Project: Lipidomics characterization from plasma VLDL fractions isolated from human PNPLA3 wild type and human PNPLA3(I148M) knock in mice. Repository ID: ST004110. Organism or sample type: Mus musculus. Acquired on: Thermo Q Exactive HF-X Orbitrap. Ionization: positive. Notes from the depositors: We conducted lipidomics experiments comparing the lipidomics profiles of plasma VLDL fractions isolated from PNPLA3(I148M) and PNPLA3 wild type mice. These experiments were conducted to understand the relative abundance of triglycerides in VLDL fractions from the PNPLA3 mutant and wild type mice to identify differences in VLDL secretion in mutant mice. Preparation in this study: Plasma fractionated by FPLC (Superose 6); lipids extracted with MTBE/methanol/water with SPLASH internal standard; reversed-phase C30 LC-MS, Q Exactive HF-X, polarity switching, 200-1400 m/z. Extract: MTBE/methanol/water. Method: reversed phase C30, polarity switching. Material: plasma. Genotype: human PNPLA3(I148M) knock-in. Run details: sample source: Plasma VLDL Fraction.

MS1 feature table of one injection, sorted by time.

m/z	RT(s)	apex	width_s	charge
329.157	1167	1.4e5	16	-
267.157	1168	1.6e5	187	-
453.398	1168	1.5e5	31	-
357.152	1168	1.2e5	4	-
211.144	1168	1.2e5	16	-
617.635	1168	1.2e5	8	-
321.240	1168	1.1e5	11	-
679.635	1169	2.0e5	49	-
335.219	1169	1.8e5	64	-
692.614	1169	1.3e5	7	-
219.124	1169	1.0e5	6	-
414.270	1170	1.8e5	193	-
212.176	1170	1.4e5	47	-
477.478	1170	1.4e5	33	-
510.404	1170	1.2e5	9	-
297.203	1171	1.4e5	39	-
249.133	1171	1.1e5	5	-
496.385	1172	1.7e5	16	-
740.578	1172	1.6e5	69	-
688.521	1172	1.5e5	43	-
535.503	1172	1.5e5	7	-
283.070	1172	1.1e5	8	-
542.427	1173	1.7e5	316	-
991.869	1173	1.5e5	11	-
278.160	1173	1.5e5	57	-
430.364	1173	1.5e5	27	-
266.223	1173	1.3e5	28	-
243.091	1173	1.1e5	10	-
443.334	1174	3.2e5	364	-
444.323	1174	1.3e5	20	-
746.661	1174	1.2e5	10	-
278.269	1174	1.2e5	9	-
215.139	1174	1.2e5	16	-
992.771	1175	2.5e5	4	-
942.756	1175	2.4e5	6	-
228.146	1175	1.3e5	23	-
329.193	1176	2.3e5	471	-
669.628	1176	1.4e5	11	-
275.147	1176	1.3e5	10	-
222.171	1176	1.3e5	5	-
335.978	1178	1.5e5	10	-
293.209	1178	1.3e5	15	-
309.228	1178	2.1e5	224	-
210.160	1178	1.8e5	352	-
204.124	1178	1.4e5	5	-
357.152	1178	1.3e5	9	-
562.576	1179	1.7e5	33	-
241.070	1179	1.5e5	38	-
321.264	1179	1.5e5	74	-
240.108	1179	1.4e5	37	-
266.147	1179	1.4e5	9	-
243.019	1179	1.3e5	11	-
659.514	1179	1.1e5	10	-
381.340	1179	1.1e5	4	-
233.201	1179	9.5e4	5	-
285.192	1179	9.3e4	6	-
892.740	1180	1.4e5	6	-
279.157	1180	1.3e5	17	-
518.260	1180	1.2e5	11	-
258.156	1180	1.2e5	8	-
367.171	1180	1.2e5	11	-
535.502	1180	1.2e5	8	-
665.600	1181	2.1e5	28	-
304.121	1181	1.4e5	12	-
496.385	1181	1.2e5	17	-
293.197	1181	1.1e5	9	-
328.284	1181	1.0e5	7	-
680.579	1182	3.0e5	144	-
323.183	1182	1.9e5	99	-
746.661	1182	1.3e5	3	-
321.203	1182	1.2e5	7	-
271.176	1184	1.4e5	15	-
305.157	1184	1.3e5	11	-
220.106	1184	1.2e5	3	-
296.171	1184	1.2e5	18	-
338.108	1184	1.1e5	4	-
549.536	1184	1.1e5	28	-
266.138	1184	1.1e5	6	-
921.759	1184	1.1e5	5	-
413.324	1184	1.0e5	8	-
245.136	1184	1.0e5	10	-
337.160	1184	1.0e5	7	-
329.157	1185	1.3e5	4	-
432.238	1185	1.2e5	21	-
265.127	1185	1.3e5	12	-
368.316	1185	9.7e4	4	-
244.140	1186	1.8e5	122	-
513.420	1186	1.4e5	44	-
276.157	1186	1.2e5	7	-
440.313	1186	1.1e5	11	-
215.139	1186	1.1e5	7	-
227.187	1187	2.8e5	473	-
291.254	1187	2.1e5	109	-
231.120	1187	1.9e5	220	-
281.172	1187	1.5e5	28	-
647.627	1187	1.5e5	45	-
275.147	1187	1.1e5	8	-
968.770	1188	3.4e5	6	1
331.209	1188	1.6e5	47	-
267.144	1188	1.3e5	30	-
